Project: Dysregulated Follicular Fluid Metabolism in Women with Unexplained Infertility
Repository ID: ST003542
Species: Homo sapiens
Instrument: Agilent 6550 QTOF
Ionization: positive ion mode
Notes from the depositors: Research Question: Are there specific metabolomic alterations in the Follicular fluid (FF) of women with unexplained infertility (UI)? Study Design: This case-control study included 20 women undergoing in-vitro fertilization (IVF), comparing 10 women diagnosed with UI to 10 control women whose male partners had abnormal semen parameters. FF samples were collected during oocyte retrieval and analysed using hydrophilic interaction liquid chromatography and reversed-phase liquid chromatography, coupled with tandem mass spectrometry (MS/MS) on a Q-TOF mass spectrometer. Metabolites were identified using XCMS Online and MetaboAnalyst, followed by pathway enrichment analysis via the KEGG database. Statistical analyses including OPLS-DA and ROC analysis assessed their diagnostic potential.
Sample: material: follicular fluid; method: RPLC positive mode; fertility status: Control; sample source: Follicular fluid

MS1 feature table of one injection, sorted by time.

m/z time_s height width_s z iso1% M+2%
227.1243 334 4.7e3 54 - - -
230.0697 334 4.5e3 24 - - -
253.1767 334 2.2e3 18 - - -
257.2185 334 2.0e3 14 - - -
174.1819 334 1.8e3 30 - - -
232.0684 334 1.8e3 14 - - -
171.0778 334 1.6e3 30 - - -
164.1057 334 1.6e3 18 - - -
229.1399 337 1.5e4 24 - - -
197.1139 337 1.3e4 24 1 13 -
342.2098 337 1.0e4 21 1 24 -
299.2140 337 7.9e3 20 - - -
167.0046 337 7.9e3 18 - - -
306.1869 337 7.5e3 27 - - -
149.0574 337 6.8e3 68 - - -
152.0624 337 6.1e3 17 - - -
191.0401 337 5.0e3 14 - - -
167.0409 337 4.5e3 14 - - -
505.3050 337 4.1e3 27 - - -
302.1342 337 3.4e3 35 - - -
102.0450 337 3.0e3 34 - - -
142.0750 337 2.5e3 20 - - -
291.1538 337 2.3e3 44 - - -
400.2563 337 2.0e3 21 - - -
332.2029 340 8.6e3 38 - - -
300.1768 340 8.2e3 27 - - -
474.2273 340 6.4e3 13 - - -
342.1655 340 6.3e3 20 - - -
137.1300 340 3.4e3 128 - - -
345.1529 340 3.1e3 14 - - -
320.2015 340 2.8e3 21 - - -
291.1187 340 2.8e3 20 - - -
719.2675 340 2.3e3 17 - - -
541.3399 340 2.2e3 17 - - -
403.2320 340 1.9e3 30 - - -
499.3308 343 9.8e3 23 1 34 -
228.1919 343 9.1e3 40 - - -
250.1697 343 8.8e3 23 - - -
120.0552 343 5.6e3 13 - - -
144.0786 343 5.4e3 37 - - -
